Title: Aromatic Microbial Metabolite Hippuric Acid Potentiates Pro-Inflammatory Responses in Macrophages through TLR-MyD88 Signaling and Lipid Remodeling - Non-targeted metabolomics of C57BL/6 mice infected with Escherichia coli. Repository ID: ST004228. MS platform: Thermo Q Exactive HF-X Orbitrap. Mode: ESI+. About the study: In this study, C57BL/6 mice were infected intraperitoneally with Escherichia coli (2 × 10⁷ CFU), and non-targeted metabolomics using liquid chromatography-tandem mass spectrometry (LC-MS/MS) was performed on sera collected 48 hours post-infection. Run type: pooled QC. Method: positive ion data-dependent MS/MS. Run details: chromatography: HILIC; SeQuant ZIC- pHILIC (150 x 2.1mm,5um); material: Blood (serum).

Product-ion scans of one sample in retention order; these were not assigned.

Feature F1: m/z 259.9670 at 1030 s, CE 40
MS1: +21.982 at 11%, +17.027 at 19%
218.9402 / 10%
236.9509 / 100%

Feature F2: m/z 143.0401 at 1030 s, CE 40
59.0493 / 83%
63.9386 / 100%
76.8844 / 98%
97.1014 / 96%

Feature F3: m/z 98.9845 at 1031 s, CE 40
98.9844 / 100%
99.0443 / 5%
99.0556 / 7%
99.0917 / 3%

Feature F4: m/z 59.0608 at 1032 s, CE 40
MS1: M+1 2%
59.0607 / 100%

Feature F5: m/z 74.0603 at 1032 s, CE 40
56.0499 / 1%
74.0603 / 100%

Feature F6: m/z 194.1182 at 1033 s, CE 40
71.0731 / 5%
72.0810 / 27%
98.9844 / 19%
123.0112 / 12%
135.0443 / 4%
158.9611 / 59%
176.9717 / 100%
194.1148 / 4%

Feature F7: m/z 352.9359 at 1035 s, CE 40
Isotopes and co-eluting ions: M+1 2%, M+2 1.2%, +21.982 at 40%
98.9844 / 16%
158.9611 / 49%
176.9716 / 100%

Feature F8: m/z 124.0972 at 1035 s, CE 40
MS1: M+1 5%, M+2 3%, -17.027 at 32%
62.9079 / 100%
66.9919 / 87%

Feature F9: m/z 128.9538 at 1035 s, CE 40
69.0701 / 31%
83.0862 / 17%
117.8346 / 16%
128.9534 / 100%

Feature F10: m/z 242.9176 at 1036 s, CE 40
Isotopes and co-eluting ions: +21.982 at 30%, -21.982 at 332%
166.8104 / 6%
224.9071 / 89%
242.9176 / 100%

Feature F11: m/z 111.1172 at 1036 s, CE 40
55.0547 / 77%
69.0701 / 99%
70.0655 / 100%
83.0606 / 74%
93.0702 / 72%

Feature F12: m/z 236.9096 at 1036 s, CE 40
54.0618 / 10%
56.9478 / 11%
118.0642 / 11%
125.0712 / 21%
176.9615 / 56%
218.9250 / 100%
227.1265 / 23%

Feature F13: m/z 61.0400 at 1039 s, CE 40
61.0400 / 100%

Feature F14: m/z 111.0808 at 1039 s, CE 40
55.0546 / 43%
69.0702 / 48%
70.0653 / 34%
83.0606 / 43%
93.0700 / 28%
98.9314 / 20%
111.0809 / 100%

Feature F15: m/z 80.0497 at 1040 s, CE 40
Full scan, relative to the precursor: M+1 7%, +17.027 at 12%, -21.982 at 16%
80.0249 / 3%
80.0497 / 100%

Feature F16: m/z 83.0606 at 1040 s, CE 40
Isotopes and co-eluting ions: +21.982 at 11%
55.0545 / 23%
57.5341 / 4%
74.2573 / 4%
83.0606 / 100%

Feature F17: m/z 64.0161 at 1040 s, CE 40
54.3154 / 100%
54.3481 / 94%

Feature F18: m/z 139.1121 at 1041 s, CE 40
66.0758 / 35%
111.0923 / 100%
139.1122 / 73%

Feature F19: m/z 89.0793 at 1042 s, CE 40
71.0688 / 22%
72.0446 / 42%
89.0792 / 100%

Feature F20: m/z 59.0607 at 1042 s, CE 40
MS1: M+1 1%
59.0607 / 100%

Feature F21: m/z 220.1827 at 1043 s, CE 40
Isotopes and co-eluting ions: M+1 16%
145.1018 / 4%
158.9609 / 5%
160.9649 / 6%
161.0965 / 27%
177.1277 / 8%
178.9760 / 13%
202.9250 / 21%
202.9679 / 17%
205.1592 / 100%
220.1819 / 49%

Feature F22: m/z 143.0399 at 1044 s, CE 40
52.9876 / 57%
55.0545 / 67%
74.0236 / 67%
97.1018 / 100%

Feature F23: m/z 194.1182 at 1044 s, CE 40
71.0732 / 4%
72.0810 / 21%
98.9845 / 15%
123.0115 / 11%
135.0444 / 3%
158.9611 / 50%
176.9717 / 100%
194.1152 / 4%

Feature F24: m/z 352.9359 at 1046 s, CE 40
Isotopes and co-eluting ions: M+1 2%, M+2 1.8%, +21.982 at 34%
98.9845 / 16%
158.9612 / 48%
176.9718 / 100%

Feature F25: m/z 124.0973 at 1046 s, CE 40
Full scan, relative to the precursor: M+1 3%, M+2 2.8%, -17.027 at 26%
53.0414 / 90%
83.0611 / 100%

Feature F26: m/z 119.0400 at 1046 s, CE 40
58.0653 / 12%
59.0734 / 12%
60.0765 / 19%
91.0545 / 100%

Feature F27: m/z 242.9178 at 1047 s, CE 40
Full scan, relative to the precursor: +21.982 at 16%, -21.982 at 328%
53.7527 / 8%
68.8427 / 7%
77.3602 / 7%
118.6629 / 7%
224.9074 / 100%
242.9172 / 89%

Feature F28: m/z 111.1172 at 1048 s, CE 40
55.0547 / 100%
63.0522 / 33%
69.0702 / 74%
70.0654 / 85%
83.0606 / 43%
94.9643 / 32%

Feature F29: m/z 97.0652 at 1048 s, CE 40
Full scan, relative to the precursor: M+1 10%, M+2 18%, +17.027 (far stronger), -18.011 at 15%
97.0051 / 48%
97.0288 / 83%
97.0401 / 25%
97.0652 / 100%
97.0762 / 66%

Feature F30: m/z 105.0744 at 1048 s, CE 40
79.0545 / 35%
95.0495 / 100%

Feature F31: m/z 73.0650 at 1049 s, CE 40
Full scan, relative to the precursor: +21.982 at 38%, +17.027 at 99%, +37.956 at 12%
55.0546 / 28%
73.0651 / 100%

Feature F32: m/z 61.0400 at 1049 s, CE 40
60.2556 / 1%
61.0400 / 100%

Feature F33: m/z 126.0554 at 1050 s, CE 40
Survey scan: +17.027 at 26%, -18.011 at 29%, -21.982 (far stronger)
80.0495 / 19%
89.8851 / 13%
108.0449 / 24%
126.0554 / 100%

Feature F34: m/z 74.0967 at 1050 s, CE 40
56.0498 / 3%
74.0966 / 100%

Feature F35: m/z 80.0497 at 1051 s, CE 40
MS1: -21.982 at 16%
53.0390 / 2%
80.0497 / 100%

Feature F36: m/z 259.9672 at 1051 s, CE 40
218.9400 / 9%
236.9509 / 100%

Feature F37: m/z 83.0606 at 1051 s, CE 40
55.0546 / 25%
73.0518 / 4%
83.0606 / 100%

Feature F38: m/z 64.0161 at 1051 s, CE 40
58.1860 / 98%
61.3864 / 100%

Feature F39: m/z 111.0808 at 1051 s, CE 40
55.0182 / 24%
55.0544 / 44%
69.0701 / 43%
70.0653 / 59%
83.0606 / 37%
93.0700 / 23%
111.0807 / 100%

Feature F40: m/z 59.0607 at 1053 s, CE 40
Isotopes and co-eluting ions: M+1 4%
59.0608 / 100%

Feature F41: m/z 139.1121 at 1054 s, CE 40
111.0914 / 87%
128.0850 / 62%
139.1121 / 100%

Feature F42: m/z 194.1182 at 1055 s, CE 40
71.0731 / 4%
72.0810 / 25%
98.9845 / 18%
123.0114 / 11%
135.0443 / 3%
158.9611 / 58%
176.9717 / 100%
194.1152 / 3%

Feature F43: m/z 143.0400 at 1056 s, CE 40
60.0177 / 100%
92.0730 / 86%
97.1014 / 95%
140.8706 / 91%

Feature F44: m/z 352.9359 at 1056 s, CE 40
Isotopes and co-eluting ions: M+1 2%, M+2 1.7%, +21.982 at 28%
98.9845 / 14%
158.9612 / 48%
176.9717 / 100%

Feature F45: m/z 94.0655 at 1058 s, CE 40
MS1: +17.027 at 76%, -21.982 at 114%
53.8129 / 2%
55.2404 / 2%
63.2232 / 2%
66.5576 / 3%
70.6528 / 3%
70.8846 / 2%
70.9377 / 2%
94.0655 / 100%

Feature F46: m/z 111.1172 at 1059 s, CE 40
55.0182 / 47%
55.0546 / 100%
69.0701 / 94%
70.0654 / 79%
82.0532 / 49%
83.0489 / 42%
83.0607 / 54%
93.0706 / 61%

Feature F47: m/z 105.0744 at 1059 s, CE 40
53.0390 / 37%
77.0386 / 41%
79.0546 / 25%
95.0493 / 100%

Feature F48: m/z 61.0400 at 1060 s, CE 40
51.4421 / 1%
61.0400 / 100%

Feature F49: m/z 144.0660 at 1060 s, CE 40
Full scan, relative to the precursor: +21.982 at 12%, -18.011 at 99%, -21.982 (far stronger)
50.7271 / 66%
98.0605 / 100%
144.0675 / 100%

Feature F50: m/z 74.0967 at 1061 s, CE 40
56.0497 / 2%
74.0966 / 100%

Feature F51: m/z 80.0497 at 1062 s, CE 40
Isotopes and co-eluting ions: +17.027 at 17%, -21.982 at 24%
53.0389 / 2%
60.0745 / 1%
80.0497 / 100%

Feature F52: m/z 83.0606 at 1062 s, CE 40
55.0546 / 21%
64.3227 / 4%
83.0606 / 100%

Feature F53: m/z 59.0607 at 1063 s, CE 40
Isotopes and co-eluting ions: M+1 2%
52.9891 / 1%
54.9401 / 1%
59.0607 / 100%

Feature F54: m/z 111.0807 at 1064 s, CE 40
55.0184 / 18%
55.0546 / 41%
69.0700 / 63%
70.0655 / 43%
83.0493 / 21%
93.0703 / 24%
111.0807 / 100%

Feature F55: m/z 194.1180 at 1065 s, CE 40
71.0730 / 3%
72.0809 / 20%
98.9844 / 17%
123.0114 / 9%
135.0441 / 2%
158.9611 / 56%
176.9716 / 100%
194.1152 / 4%

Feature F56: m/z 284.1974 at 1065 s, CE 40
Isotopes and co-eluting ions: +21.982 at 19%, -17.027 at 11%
65.4999 / 41%
115.5696 / 41%
212.8262 / 47%
226.4300 / 100%
226.4548 / 72%
239.1405 / 71%

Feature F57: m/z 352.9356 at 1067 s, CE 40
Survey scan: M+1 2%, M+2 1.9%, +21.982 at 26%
98.9844 / 14%
158.9610 / 47%
176.9716 / 100%

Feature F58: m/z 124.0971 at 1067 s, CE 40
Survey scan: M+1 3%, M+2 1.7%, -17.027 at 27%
119.0441 / 100%

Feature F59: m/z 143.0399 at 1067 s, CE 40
55.8916 / 49%
76.8954 / 49%
97.1017 / 100%

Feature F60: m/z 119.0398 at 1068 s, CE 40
58.0656 / 11%
59.0688 / 14%
91.0544 / 100%

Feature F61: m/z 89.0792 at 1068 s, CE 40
59.9799 / 6%
71.0686 / 18%
72.0446 / 54%
89.0790 / 100%

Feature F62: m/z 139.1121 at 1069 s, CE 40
93.0697 / 72%
111.0922 / 96%
139.1121 / 100%

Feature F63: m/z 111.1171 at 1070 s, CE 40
55.0184 / 34%
55.0545 / 76%
69.0700 / 100%
70.0652 / 45%
82.0527 / 34%

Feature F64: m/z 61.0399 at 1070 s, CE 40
51.9756 / 1%
54.0064 / 1%
54.9390 / 1%
55.0974 / 1%
57.0286 / 1%
61.0399 / 100%

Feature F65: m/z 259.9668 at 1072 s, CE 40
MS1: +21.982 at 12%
218.9397 / 9%
236.9508 / 100%

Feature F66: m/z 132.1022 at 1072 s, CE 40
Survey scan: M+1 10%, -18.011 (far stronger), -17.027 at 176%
120.1476 / 100%

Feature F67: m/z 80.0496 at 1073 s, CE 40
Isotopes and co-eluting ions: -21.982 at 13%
53.0390 / 2%
80.0496 / 100%

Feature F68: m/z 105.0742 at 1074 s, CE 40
53.0391 / 23%
77.0387 / 30%
79.0542 / 38%
95.0493 / 100%

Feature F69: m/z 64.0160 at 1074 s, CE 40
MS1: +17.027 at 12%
63.9933 / 100%

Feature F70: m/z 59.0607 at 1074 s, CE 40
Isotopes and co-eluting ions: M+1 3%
59.0607 / 100%

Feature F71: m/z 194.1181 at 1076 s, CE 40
71.0731 / 4%
72.0810 / 25%
98.9846 / 17%
123.0115 / 10%
135.0443 / 4%
158.9612 / 56%
176.9718 / 100%
194.1155 / 4%

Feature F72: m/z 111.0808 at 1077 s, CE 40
55.0182 / 22%
55.0546 / 45%
62.9949 / 13%
69.0700 / 53%
70.0652 / 30%
88.0045 / 17%
93.0699 / 32%
107.9719 / 16%
111.0808 / 100%

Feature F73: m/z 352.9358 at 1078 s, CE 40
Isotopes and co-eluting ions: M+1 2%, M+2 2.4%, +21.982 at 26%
98.9845 / 16%
158.9612 / 49%
176.9718 / 100%

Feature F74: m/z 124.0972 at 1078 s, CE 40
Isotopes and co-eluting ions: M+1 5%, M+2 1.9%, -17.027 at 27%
83.0605 / 100%

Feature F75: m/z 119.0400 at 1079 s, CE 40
59.0319 / 13%
59.0733 / 11%
60.0766 / 31%
91.0546 / 100%

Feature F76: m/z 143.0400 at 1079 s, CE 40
59.0498 / 89%
97.1016 / 100%

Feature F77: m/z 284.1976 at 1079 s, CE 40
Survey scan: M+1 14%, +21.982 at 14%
74.0856 / 92%
111.9480 / 82%
267.1351 / 100%

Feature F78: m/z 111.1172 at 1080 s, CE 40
55.0547 / 92%
69.0703 / 100%
70.0655 / 71%
83.0493 / 40%
83.0609 / 52%
93.0700 / 58%

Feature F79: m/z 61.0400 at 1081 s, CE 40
53.7523 / 1%
61.0400 / 100%

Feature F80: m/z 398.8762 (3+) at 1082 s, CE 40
124.5203 / 2%
163.6882 / 2%
192.7782 / 2%
304.2144 / 3%
380.8685 / 8%
398.8769 / 100%
416.8766 / 8%
574.3810 / 2%
583.1568 / 2%
993.3914 / 2%

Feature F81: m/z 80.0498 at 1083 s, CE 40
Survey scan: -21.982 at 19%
53.0391 / 1%
80.0497 / 100%

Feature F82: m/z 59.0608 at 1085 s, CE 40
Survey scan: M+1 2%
59.0607 / 100%

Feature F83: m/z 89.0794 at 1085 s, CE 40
50.9621 / 6%
71.0687 / 19%
72.0448 / 50%
72.0809 / 11%
89.0792 / 100%

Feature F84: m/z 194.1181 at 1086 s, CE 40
71.0730 / 3%
72.0810 / 21%
98.9845 / 15%
123.0114 / 10%
135.0442 / 3%
158.9611 / 55%
176.9717 / 100%
194.1155 / 4%

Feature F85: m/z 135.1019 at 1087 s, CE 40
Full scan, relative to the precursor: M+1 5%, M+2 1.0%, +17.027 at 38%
79.0734 / 100%

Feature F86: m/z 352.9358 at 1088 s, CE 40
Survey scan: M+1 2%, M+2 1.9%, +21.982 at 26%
98.9844 / 15%
158.9611 / 47%
176.9716 / 100%

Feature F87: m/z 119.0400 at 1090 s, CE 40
58.0659 / 19%
60.0768 / 39%
64.0523 / 16%
91.0547 / 100%
98.1009 / 17%

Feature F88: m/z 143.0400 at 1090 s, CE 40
51.0039 / 83%
70.0765 / 83%
77.0629 / 92%
97.1014 / 100%

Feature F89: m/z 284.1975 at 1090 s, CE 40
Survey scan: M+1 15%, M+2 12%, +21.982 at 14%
209.0243 / 45%
231.0618 / 63%
239.1384 / 100%

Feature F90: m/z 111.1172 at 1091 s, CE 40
55.0547 / 100%
67.9654 / 37%
69.0701 / 100%
70.0653 / 46%
83.0493 / 35%
83.0611 / 54%
91.0547 / 36%
93.0706 / 39%
108.1443 / 39%

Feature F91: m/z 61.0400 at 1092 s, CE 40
51.4787 / 1%
54.1524 / 1%
61.0400 / 100%

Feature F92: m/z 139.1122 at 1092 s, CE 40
111.0922 / 100%
139.1124 / 91%

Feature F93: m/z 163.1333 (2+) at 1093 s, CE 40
55.0548 / 4%
57.0703 / 10%
89.0598 / 12%
100.0249 / 6%
105.0338 / 100%
117.0702 / 6%
121.9582 / 9%
133.0289 / 5%
135.0444 / 8%
145.0650 / 13%

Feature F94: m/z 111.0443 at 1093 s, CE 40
55.0546 / 31%
69.0700 / 42%
70.0653 / 23%
83.0492 / 22%
83.0604 / 20%
93.0699 / 19%
111.0445 / 100%

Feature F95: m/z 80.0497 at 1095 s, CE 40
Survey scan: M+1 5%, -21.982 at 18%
53.0389 / 1%
80.0497 / 100%

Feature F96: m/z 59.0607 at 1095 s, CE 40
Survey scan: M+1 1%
59.0607 / 100%

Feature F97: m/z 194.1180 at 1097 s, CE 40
71.0731 / 4%
72.0810 / 26%
98.9845 / 17%
123.0115 / 10%
135.0443 / 4%
158.9611 / 52%
176.9717 / 100%
194.1150 / 4%

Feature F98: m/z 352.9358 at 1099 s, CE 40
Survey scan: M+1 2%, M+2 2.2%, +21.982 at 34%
98.9845 / 14%
158.9610 / 51%
176.9716 / 100%

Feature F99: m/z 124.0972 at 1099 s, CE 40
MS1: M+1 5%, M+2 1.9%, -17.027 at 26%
65.3462 / 99%
79.2980 / 98%
95.9756 / 100%
96.4373 / 95%
99.5204 / 90%
119.2007 / 96%

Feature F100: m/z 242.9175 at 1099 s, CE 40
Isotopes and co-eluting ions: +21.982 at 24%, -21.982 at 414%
74.9631 / 28%
179.1818 / 25%
224.9063 / 79%
226.9976 / 34%
242.9175 / 100%
